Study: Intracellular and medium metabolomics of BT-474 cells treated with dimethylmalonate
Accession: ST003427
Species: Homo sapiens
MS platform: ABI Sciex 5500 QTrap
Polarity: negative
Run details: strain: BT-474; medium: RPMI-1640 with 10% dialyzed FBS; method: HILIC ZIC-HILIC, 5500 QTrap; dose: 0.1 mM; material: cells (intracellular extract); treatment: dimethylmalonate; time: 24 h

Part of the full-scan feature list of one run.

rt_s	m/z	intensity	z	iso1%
86	269.249	3.8e4	-	-
91	255.230	8.0e5	-	-
94	253.217	1.6e5	-	-
95	227.202	6.0e4	-	-
96	78.960	3.7e4	-	-
97	78.960	4.9e4	-	-
97	78.960	3.7e4	-	-
98	93.035	6.9e5	-	-
98	195.045	4.2e5	-	-
104	88.052	1.2e5	-	-
125	78.960	8.5e2	-	-
165	93.035	3.8e6	-	-
165	195.045	2.4e6	-	-
167	88.052	3.8e6	-	-
167	59.014	9.0e5	-	-
167	73.030	9.0e5	-	-
167	78.960	8.4e4	-	-
167	78.960	7.6e4	-	-
169	78.960	7.9e4	-	-
183	71.014	5.5e5	-	-
184	87.009	3.9e5	-	-
191	93.035	8.0e2	-	-
218	78.960	3.2e3	-	-
223	78.960	2.2e3	-	-
230	44.998	8.7e5	-	-
232	147.045	1.1e6	-	-
235	78.960	1.3e3	-	-
241	78.960	1.8e3	-	-
246	78.960	8.5e2	-	-
249	78.960	2.2e3	-	-
249	87.009	1.3e3	-	-
250	78.960	1.5e3	-	-
253	408.011	2.5e2	-	-
256	78.960	3.6e3	-	-
256	408.011	6.1e2	-	-
257	78.960	1.3e3	-	-
259	78.960	2.2e3	-	-
261	408.011	6.8e2	-	-
265	78.960	1.5e4	-	-
267	88.040	2.9e5	-	-
267	78.960	2.0e4	-	-
268	408.011	2.9e3	-	-
270	78.960	2.6e4	-	-
276	408.011	2.8e3	-	-
280	78.960	4.5e4	-	-
282	408.011	3.4e4	-	-
283	78.960	1.0e5	-	-
283	408.011	3.9e4	-	-
284	408.011	4.4e4	-	-
285	78.960	9.9e4	-	-
286	408.011	3.6e4	-	-
287	78.960	7.7e4	-	-
289	78.960	1.1e5	-	-
291	408.011	2.7e4	-	-
292	78.960	2.1e4	-	-
297	408.011	2.4e4	-	-
299	78.960	5.4e5	-	-
300	408.011	4.3e4	-	-
301	78.960	6.2e5	-	-
302	408.011	4.5e4	-	-
303	78.960	6.8e5	-	-
304	78.960	4.7e5	-	-
308	408.011	6.5e3	-	-
313	408.011	3.8e3	-	-
314	272.900	8.8e2	-	-
317	87.009	4.9e5	-	-
319	78.960	1.1e4	-	-
319	408.011	2.9e3	-	-
322	408.011	6.5e3	-	-
323	78.960	1.5e4	-	-
325	78.960	2.2e4	-	-
325	408.011	1.2e4	-	-
327	78.960	5.1e4	-	-
327	408.011	2.3e4	-	-
328	408.011	3.0e4	-	-
329	272.900	4.9e2	-	-
331	408.011	9.7e4	-	-
332	78.960	3.1e5	-	-
332	408.011	1.1e5	-	-
336	408.011	2.0e5	-	-
337	78.960	6.0e5	-	-
339	78.960	5.4e5	-	-
339	408.011	2.2e5	-	-
341	78.960	2.6e5	-	-
341	408.011	1.1e5	-	-
342	408.011	7.8e4	-	-
343	78.960	1.5e5	-	-
346	78.960	6.8e4	-	-
346	408.011	2.7e4	-	-
348	78.960	3.4e4	-	-
351	78.960	2.0e4	-	-
351	408.011	6.2e3	-	-
355	78.960	1.3e4	-	-
355	408.011	4.6e3	-	-
356	78.960	1.1e4	-	-
358	120.012	5.1e4	-	-
359	78.960	1.1e4	-	-
359	408.011	6.1e3	-	-
364	79.957	3.4e3	-	-
366	78.960	7.2e4	-	-
